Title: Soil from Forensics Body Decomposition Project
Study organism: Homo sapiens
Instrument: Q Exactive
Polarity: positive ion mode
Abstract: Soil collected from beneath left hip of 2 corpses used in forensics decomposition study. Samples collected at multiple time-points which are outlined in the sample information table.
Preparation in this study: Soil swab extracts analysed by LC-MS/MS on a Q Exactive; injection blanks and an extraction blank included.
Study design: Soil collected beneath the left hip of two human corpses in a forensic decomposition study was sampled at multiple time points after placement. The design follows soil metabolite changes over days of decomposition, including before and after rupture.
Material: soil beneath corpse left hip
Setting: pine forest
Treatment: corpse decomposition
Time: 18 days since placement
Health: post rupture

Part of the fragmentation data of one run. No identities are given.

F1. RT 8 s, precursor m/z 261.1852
**Low (0-10%)** 113.9649, 120.0817, 137.9650, 141.0197, 154.9688, 219.1768, 220.8856, 239.0966, 239.9858, 258.8479
**Mid (10-30%)** 149.0234, 177.9853, 205.1248
**High (30-70%)** 155.9746
**Top (70-100%)** 261.1846

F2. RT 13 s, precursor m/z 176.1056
**Low (0-10%)** 83.0616, 91.0553, 95.0867, 105.0714, 107.0504, 108.0695, 121.0665, 121.1025, 130.0660, 131.0864, 133.1023, 136.0850, 149.0609, 161.0840
**Mid (10-30%)** 86.0250, 94.0540, 95.0616, 107.0865, 149.0252
**High (30-70%)** 82.0531, 88.0221, 134.0730, 176.1082
**Top (70-100%)** 135.0793

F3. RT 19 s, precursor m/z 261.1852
**Low (0-10%)** 76.0020, 86.0613, 116.0543, 120.0819, 187.0792, 205.1243
**Mid (10-30%)** 149.0233
**Top (70-100%)** 261.1891

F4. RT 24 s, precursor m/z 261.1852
**Low (0-10%)** 95.0865, 96.9390, 100.8975, 119.0866, 120.0823
**Mid (10-30%)** 149.0234, 205.1257
**Top (70-100%)** 261.1845

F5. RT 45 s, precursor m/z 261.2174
**Low (0-10%)** 84.0821, 88.0399, 95.0870, 112.1125, 130.0499, 130.1227, 137.0964, 142.0863, 158.0621, 158.1173, 163.0775, 166.1590, 171.0916, 182.1542, 185.1755, 189.1024, 191.1473, 202.1440, 208.1364, 226.1468, 244.1570, 245.1939
**Mid (10-30%)** 84.0449, 86.0606, 86.0970, 102.0553, 132.1020, 172.1331, 184.1334, 197.1284, 226.1800, 243.1335
**High (30-70%)** 184.1695, 190.1437, 244.1906
**Top (70-100%)** 261.2213

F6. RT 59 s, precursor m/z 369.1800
**Low (0-10%)** 81.0708, 86.0975, 87.0448, 91.0588, 95.0617, 110.0729, 112.0884, 114.0664, 123.0570, 124.0883, 140.0700, 142.0881, 167.0812, 183.0963, 184.1106, 195.0652, 196.0944, 211.0589, 224.1061, 228.0771, 229.1015, 245.0342, 250.0851, 252.1001, 254.0773, 283.1185, 285.0139, 296.0570, 297.0900, 323.1741, 351.1697, 355.0746
**High (30-70%)** 296.0873, 369.1783
**Top (70-100%)** 182.0924, 228.0976

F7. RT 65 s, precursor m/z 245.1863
**Low (0-10%)** 83.0869, 84.0449, 84.0813, 86.0607, 95.0861, 111.0444, 111.0807, 125.0598, 129.0548, 129.1040, 130.0501, 137.0596, 139.0753, 141.0225, 157.0858, 159.0328, 165.0932, 184.1334
**Mid (10-30%)** 85.0290, 86.0970, 124.0871, 173.1176, 175.0965, 186.1489, 209.1648, 210.1491, 227.1793, 228.1250, 229.1188, 229.1625
**High (30-70%)** 109.1015, 114.0664, 182.1176, 200.1280
**Top (70-100%)** 228.1592, 245.1898

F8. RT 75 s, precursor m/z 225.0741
**Low (0-10%)** 91.0557, 97.0662, 125.0611, 135.0821, 167.0721, 209.1317
**Mid (10-30%)** 79.0556, 81.0712, 86.0971, 93.0703, 95.0496, 95.0861, 105.0703, 107.0496, 110.0241, 114.0664, 121.0664, 123.0806, 136.0758, 147.0824, 152.0683, 162.0934, 163.0776, 165.0568, 165.0909, 181.0857, 182.1292, 184.9719, 194.0236, 203.9383, 206.1172, 207.0132, 207.1024, 208.0995, 208.9470
**Top (70-100%)** 225.0767

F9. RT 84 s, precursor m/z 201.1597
**Low (0-10%)** 119.0858, 125.0977, 166.1225
**Mid (10-30%)** 79.0548, 81.0705, 85.0653, 88.0398, 93.0704, 95.0860, 97.0652, 107.0858, 109.0650, 113.0612, 114.0665, 114.0916, 121.1013, 123.0805, 131.1179, 137.0597, 137.0978, 139.0025, 139.0754, 140.1070, 149.0961, 159.1513, 165.0914, 167.1067, 184.1723
**High (30-70%)** 128.1070, 142.1227, 158.1175, 158.1538, 184.1331, 201.1628
**Top (70-100%)** 86.0969, 145.1335

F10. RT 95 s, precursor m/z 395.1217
**Low (0-10%)** 84.0819, 86.0978, 88.0404, 110.0728, 114.0676, 120.0822, 130.0513, 140.0703, 142.1239, 156.0789, 166.0311, 168.0466, 184.1360, 190.1437, 194.0266, 196.0947, 204.0906, 210.0580, 229.0893, 236.0339, 241.0881, 247.0984, 254.0484, 260.1037, 273.1156, 277.1102, 306.1310, 323.1030, 341.1548, 367.1304
**Mid (10-30%)** 259.0967, 264.1458, 281.1277, 305.1283, 324.1415
**Top (70-100%)** 323.1388

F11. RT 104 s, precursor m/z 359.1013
**Low (0-10%)** 84.0812, 86.0969, 114.0665, 116.0707, 139.0863, 156.1129, 173.1281, 181.0169, 200.0308, 218.0415, 233.0104, 236.0519, 286.1183, 343.0838
**Mid (10-30%)** 199.0275
**High (30-70%)** 235.0486, 359.1006
**Top (70-100%)** 217.0381

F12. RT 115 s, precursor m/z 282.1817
**Low (0-10%)** 79.0547, 81.0705, 84.0813, 86.0969, 89.0602, 91.0547, 93.0704, 95.0858, 96.0640, 98.0968, 100.0510, 105.0703, 107.0859, 110.0606, 113.0906, 116.1073, 137.0961, 144.0806, 145.0649, 205.0858, 222.1470, 225.1091, 237.1600, 238.1420, 240.1236, 246.1483, 247.1447, 248.1752, 264.1217, 264.1685, 265.1059, 265.1543, 266.1488
**High (30-70%)** 95.0608, 112.0872
**Top (70-100%)** 114.0664

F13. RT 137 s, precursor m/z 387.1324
**Low (0-10%)** 84.0813, 86.0970, 98.0968, 195.0324, 201.1232, 214.0466, 215.0813, 232.0571, 233.0585, 247.0261, 250.0676, 289.0595, 294.1804, 370.2598
**Mid (10-30%)** 213.0431, 387.1320
**High (30-70%)** 249.0643
**Top (70-100%)** 231.0538

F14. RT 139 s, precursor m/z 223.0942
**Low (0-10%)** 79.0548, 81.0704, 84.0813, 86.0606, 86.0969, 91.0556, 93.0703, 95.0496, 95.0607, 95.0859, 105.0702, 107.0493, 107.0858, 109.0651, 112.0872, 114.0677, 119.0858, 121.0650, 123.0932, 128.1070, 131.0855, 133.1011, 135.0805, 149.0960, 159.0803, 161.0960, 177.0910, 179.1064, 179.1541, 187.0753, 189.0910, 205.0889, 206.1209, 206.1572, 207.1011
**Top (70-100%)** 223.0940

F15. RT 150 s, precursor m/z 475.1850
**Low (0-10%)** 86.0969, 118.0865, 211.0632, 213.0795, 230.0781, 231.0906, 245.0464, 248.0883, 258.0728, 277.0830, 293.0904, 294.0938, 429.1794
**Mid (10-30%)** 247.0850, 257.0692, 276.0834
**High (30-70%)** 229.0745, 475.1846
**Top (70-100%)** 275.0799

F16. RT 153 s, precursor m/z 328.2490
**Low (0-10%)** 81.0704, 87.1002, 93.0703, 97.1016, 102.0553, 112.1123, 119.0857, 123.0806, 130.0499, 137.0961, 182.1538, 184.1332, 215.1396, 253.1992, 291.2070, 311.2391
**Mid (10-30%)** 84.0449, 84.0813, 95.0859, 98.0968, 109.1015, 153.1273, 154.1224, 225.1484, 268.2282, 271.2094, 297.1442, 309.2174, 310.2409
**High (30-70%)** 86.0969, 140.1069, 252.1956, 328.2509
**Top (70-100%)** 158.1175, 172.1331, 270.2061

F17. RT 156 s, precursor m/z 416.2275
**Low (0-10%)** 81.0704, 84.0813, 86.0605, 86.0970, 95.0860, 118.0862, 121.0648, 125.0961, 130.1228, 137.0962, 154.1223, 156.1017, 161.0598, 171.0907, 172.1331, 177.0545, 186.1018, 188.1180, 193.1221, 197.0706, 207.0586, 211.1324, 215.1243, 219.0649, 243.1221, 245.1122, 258.1691, 261.1345, 387.2025, 388.2058
**Mid (10-30%)** 173.1285, 216.0847, 227.0813, 416.2253
**High (30-70%)** 244.1078
**Top (70-100%)** 215.0814

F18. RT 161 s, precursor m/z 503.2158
**Low (0-10%)** 84.0813, 86.0969, 95.0860, 110.0717, 116.0705, 118.0865, 128.0707, 140.0681, 156.0768, 172.1326, 184.1699, 211.0632, 227.0955, 228.0990, 229.1904, 230.0780, 244.1902, 245.0476, 245.1058, 246.1098, 248.0885, 253.0738, 272.0882, 287.0572, 291.0998, 307.1057, 345.1565, 443.1948, 444.1976, 485.2016
**Mid (10-30%)** 247.0850, 290.0989, 503.2150
**High (30-70%)** 271.0849
**Top (70-100%)** 229.0746, 289.0955

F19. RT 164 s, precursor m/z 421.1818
**Low (0-10%)** 79.0548, 81.0704, 86.0606, 93.0703, 97.1016, 104.0709, 107.0859, 109.1014, 112.0873, 125.0962, 189.1121, 249.0913, 251.0400, 251.0866, 269.0497, 293.0862, 323.1119, 336.2172, 337.1585, 339.1740, 341.1225, 342.1250, 355.1694, 360.1353, 378.1460, 379.1425, 384.1674, 402.1776, 403.1235, 404.1248
**Mid (10-30%)** 234.0792, 359.1329, 377.1436, 383.1642, 401.1747
**Top (70-100%)** 233.0759

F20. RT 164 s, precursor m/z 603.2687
**Low (0-10%)** 209.0477, 228.0614, 264.0833, 397.1532, 417.1673
**Mid (10-30%)** 227.0585, 246.0728, 416.1669
**High (30-70%)** 263.0799
**Top (70-100%)** 245.0694, 415.1636

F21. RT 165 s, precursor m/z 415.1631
**Low (0-10%)** 86.0969, 114.0914, 171.0324, 172.1327, 189.0432, 209.0482, 228.0621, 247.0744, 258.1699, 264.0834
**Mid (10-30%)** 246.0728
**High (30-70%)** 227.0587, 263.0799, 415.1633
**Top (70-100%)** 245.0694

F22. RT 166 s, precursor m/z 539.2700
**Low (0-10%)** 110.0715, 142.0861, 227.0814, 311.1485, 316.1651, 317.1502, 319.1630, 335.1814, 337.1756, 339.1744, 340.1865, 354.1994, 376.1853, 380.1807, 385.1778, 386.1929, 394.1971, 400.2005, 402.1649, 420.1760, 422.1912, 424.1702, 452.1631, 454.1811, 467.1849, 493.2646, 521.2556
**Mid (10-30%)** 334.1757, 338.1707, 353.1899, 384.1750, 399.1949, 466.1815
**Top (70-100%)** 352.1863, 398.1919, 539.2700

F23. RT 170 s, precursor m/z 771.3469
**Low (0-10%)** 221.0843, 240.0986, 241.0744, 255.0903, 258.1091, 259.0850, 265.0742, 266.0769, 275.1158, 284.0885, 302.0988, 303.1012, 320.1093, 509.2053, 510.2105, 529.2213
**Mid (10-30%)** 239.0952, 257.1057, 319.1060
**High (30-70%)** 283.0849, 301.0955, 528.2194
**Top (70-100%)** 527.2161

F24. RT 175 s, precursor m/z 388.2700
**Low (0-10%)** 81.0722, 84.0831, 86.0623, 88.0780, 93.0722, 95.0514, 100.0779, 104.0729, 105.0721, 107.0878, 109.1034, 121.1034, 154.1247, 158.1197, 184.1331, 186.1487, 198.1488, 215.0813, 216.1595, 267.1193, 329.1911, 330.2277
**Mid (10-30%)** 86.0987, 95.0878, 172.1330, 200.1643, 235.0919, 328.1880, 343.2668, 369.1849, 370.2574, 371.1984
**High (30-70%)** 217.0809, 370.1968
**Top (70-100%)** 342.2636, 388.2676

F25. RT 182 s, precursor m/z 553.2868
**Low (0-10%)** 110.0715, 136.0869, 156.1020, 182.0922, 316.1651, 317.1492, 318.1826, 319.1628, 335.1810, 337.1765, 354.1999, 376.1863, 378.1631, 380.1811, 394.1969, 395.1994, 400.2015, 402.1656, 404.1800, 420.1761, 421.1795, 422.1917, 424.1706, 425.1750, 448.1711, 467.1844, 468.1925, 507.2808, 535.2748
**Mid (10-30%)** 334.1758, 353.1900, 399.1948, 466.1816
**Top (70-100%)** 352.1864, 398.1919, 553.2862

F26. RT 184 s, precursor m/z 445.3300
**Low (0-10%)** 84.0792, 86.1007, 95.0837, 100.0738, 121.0625, 125.0937, 137.0433, 148.0579, 150.0346, 160.0942, 172.1331, 184.1694, 186.1487, 202.1435, 240.1956, 252.1960, 258.1697, 350.2326, 367.2959, 383.3273, 392.2410, 409.3079, 428.3119, 429.2638
**Mid (10-30%)** 116.0684, 118.0840, 184.1333, 198.1852, 270.2060, 368.2435, 386.3087, 410.2529, 427.3192, 428.2646
**Top (70-100%)** 385.3059, 445.3282

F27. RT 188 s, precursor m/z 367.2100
**Low (0-10%)** 79.0549, 81.0713, 93.0714, 95.0506, 95.0871, 99.0819, 105.0703, 107.0507, 107.0858, 109.0664, 121.0665, 121.1029, 125.0978, 137.0616, 182.1179, 254.1367, 352.2226
**Mid (10-30%)** 195.0990, 209.1147, 331.2383, 333.2036, 349.2062, 350.2567
**High (30-70%)** 351.2142
**Top (70-100%)** 349.2549

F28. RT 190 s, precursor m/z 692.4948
**Low (0-10%)** 99.0808, 109.1014, 139.1117, 142.1226, 155.1066, 161.1367, 174.1206, 193.1225, 196.1331, 212.1359, 214.1437, 232.1542, 233.1577, 293.2105, 294.2143, 310.2377, 311.2210, 312.2242, 328.2477, 348.2640
**Mid (10-30%)** 160.1332, 173.1172, 211.1327, 347.2618
**Top (70-100%)** 346.2585

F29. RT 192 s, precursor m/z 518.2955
**Low (0-10%)** 81.0705, 84.0813, 86.0970, 93.0703, 95.0859, 107.0858, 109.1016, 118.0865, 125.0961, 130.1228, 160.0967, 172.1331, 226.1437, 228.1954, 268.1546, 281.1750, 284.1747, 293.2098, 299.1862, 302.1863, 311.2325, 319.2116, 332.1696, 359.2076, 365.2086, 367.1763, 385.1877, 387.2029, 389.1811
**Mid (10-30%)** 318.2010, 364.2054, 432.1950
**High (30-70%)** 431.1920
**Top (70-100%)** 317.1968, 363.2023, 518.2961

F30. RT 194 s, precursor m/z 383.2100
**Low (0-10%)** 79.0548, 84.0813, 86.0969, 91.0547, 93.0703, 95.0496, 99.0445, 99.0809, 105.0702, 107.0495, 107.0859, 109.1015, 114.0665, 119.0857, 121.0649, 121.1015, 123.0806, 125.0962, 131.0856, 133.1012, 135.0805, 151.1118, 154.1225, 172.1330, 195.0996, 229.0742, 320.1898, 348.2224, 365.2474, 366.2700
**Mid (10-30%)** 81.0704, 95.0859, 215.0589, 365.2006, 366.2330
**Top (70-100%)** 383.2101

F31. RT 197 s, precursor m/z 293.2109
**Mid (10-30%)** 79.0548, 83.0861, 91.0547, 97.1015, 99.0808, 109.0650, 111.0807, 119.0857, 123.0806, 125.0961, 131.0855, 135.1168, 137.0960, 145.1011, 147.1168, 149.1324, 159.1167, 173.1323, 177.1273, 223.1326, 257.1898, 276.2071, 277.2167
**High (30-70%)** 81.0704, 93.0703, 95.0495, 95.0859, 105.0702, 107.0858, 109.1014, 121.1013, 133.1012, 149.0961, 163.1116
**Top (70-100%)** 151.1116, 275.2002

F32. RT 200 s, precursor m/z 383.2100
**Low (0-10%)** 91.0547, 97.0653, 99.0445, 111.0808, 123.0813, 131.0856, 149.0961, 151.1116, 154.1224, 196.1327, 258.2064, 366.2306
**Mid (10-30%)** 79.0548, 81.0704, 84.0813, 86.0970, 93.0703, 95.0496, 95.0860, 99.0809, 105.0702, 107.0859, 109.1015, 119.0857, 121.0649, 121.1013, 133.1012, 137.0962, 140.0687, 172.1329, 195.0995, 214.1562, 240.1955, 365.1973, 365.2835
**Top (70-100%)** 383.2072

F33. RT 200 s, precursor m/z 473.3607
**Low (0-10%)** 81.0704, 83.0861, 84.0813, 86.0969, 95.0859, 99.0808, 107.0858, 109.1014, 125.0962, 126.0914, 130.0498, 139.1117, 151.1117, 155.1065, 163.1116, 165.1274, 171.1491, 173.1172, 188.1474, 193.1224, 211.1326, 223.1326, 227.1273, 269.2219, 275.2005, 282.2057, 294.2141, 312.2246, 341.2435, 473.3656
**Mid (10-30%)** 128.1070, 145.1334, 293.2107, 311.2212
**High (30-70%)** 187.1440
**Top (70-100%)** 249.1095

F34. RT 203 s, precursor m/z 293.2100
**Mid (10-30%)** 97.1016, 99.0808, 111.0807, 123.0805, 125.0962, 131.0855, 137.0961, 145.1010, 149.0959, 149.1324, 159.1167, 161.1323, 165.1273, 170.1174, 177.1273, 259.2054, 276.2063
**High (30-70%)** 79.0548, 83.0861, 91.0547, 93.0703, 95.0496, 107.0858, 109.1014, 119.0857, 121.1013, 133.1012, 135.1168, 147.1168, 151.1117, 163.1117
**Top (70-100%)** 81.0704, 95.0860, 105.0702, 275.2000, 277.2156

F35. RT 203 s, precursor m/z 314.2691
**Mid (10-30%)** 79.0548, 83.0861, 85.0653, 91.0546, 93.0703, 97.1016, 99.0808, 100.1124, 105.0702, 107.0858, 111.0808, 111.1170, 119.0856, 123.1169, 125.0962, 133.1011, 147.0803, 147.1167, 149.1325, 161.1324, 168.1380, 277.2159, 278.2183, 280.1899, 296.2576
**High (30-70%)** 81.0704, 95.0859, 109.1014, 121.1013, 135.1168, 156.1746, 186.1488, 279.2316
**Top (70-100%)** 128.1434, 158.1538, 314.2676

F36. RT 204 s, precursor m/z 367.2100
**Low (0-10%)** 79.0548, 81.0705, 84.0813, 91.0546, 93.0702, 95.0497, 95.0859, 97.0653, 99.0809, 105.0701, 107.0496, 107.0857, 109.0651, 109.1015, 114.0665, 119.0856, 121.0648, 121.1012, 123.0806, 125.0964, 131.0855, 133.1012, 135.0805, 137.0598, 151.1115, 177.1273, 275.2004, 313.1803, 321.2528, 331.1969, 348.2538, 349.2064, 349.2553, 350.2029, 350.2418
**Top (70-100%)** 367.2094

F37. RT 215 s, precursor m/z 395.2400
**High (30-70%)** 79.0548, 83.0861, 84.0814, 86.0606, 91.0546, 95.0495, 97.1016, 99.0808, 100.0760, 105.0702, 107.0493, 107.0859, 109.1015, 111.0806, 112.0760, 119.0857, 121.0650, 121.1013, 123.0805, 125.0961, 126.0915, 131.0855, 133.1012, 135.0805, 137.0960, 145.1012, 224.1639, 268.1906, 351.2149, 377.2412
**Top (70-100%)** 81.0704, 86.0969, 93.0703, 95.0859, 377.2857, 378.2317

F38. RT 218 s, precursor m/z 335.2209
**Mid (10-30%)** 99.0809, 147.1167, 318.2141
**High (30-70%)** 79.0548, 83.0861, 91.0547, 95.0496, 97.0652, 107.0858, 109.0651, 109.1015, 113.0600, 117.0701, 119.0857, 121.0649, 121.1013, 123.0806, 131.0856, 133.1012, 135.0805, 137.0961, 145.1012, 147.0805, 149.0962, 151.1118, 165.0911, 176.0705, 189.1637, 299.1998, 301.2158, 317.2174, 319.2289
**Top (70-100%)** 81.0705, 93.0703, 95.0860, 105.0702

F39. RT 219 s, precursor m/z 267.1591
**Mid (10-30%)** 79.0548, 83.0861, 91.0547, 95.0496, 97.0652, 99.0808, 105.0702, 107.0495, 111.0807, 117.0700, 119.0857, 123.0806, 131.0856, 133.1012, 135.0805, 137.0961, 145.1011, 147.1169, 149.1324, 159.1167, 177.1274, 222.1523, 249.1519, 249.1891, 249.2363
**High (30-70%)** 81.0704, 93.0703, 95.0859, 107.0858, 109.1014, 121.1013, 135.1168, 163.1116, 221.2024, 227.1275
**Top (70-100%)** 267.1628

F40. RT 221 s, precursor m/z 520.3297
**Low (0-10%)** 81.0705, 86.0970, 93.0703, 95.0860, 97.1017, 105.0702, 107.0859, 109.1015, 110.0716, 118.0865, 119.0852, 121.0650, 121.1012, 125.0962, 130.1226, 146.0597, 156.0766, 160.0756, 189.1118, 235.1077, 248.1279, 277.2164, 312.1963, 326.2104, 331.2091, 345.2252, 350.2303, 364.2417, 502.3170
**Mid (10-30%)** 330.2061, 344.2220, 349.2202, 363.2355
**High (30-70%)** 348.2166, 520.3270
**Top (70-100%)** 362.2323
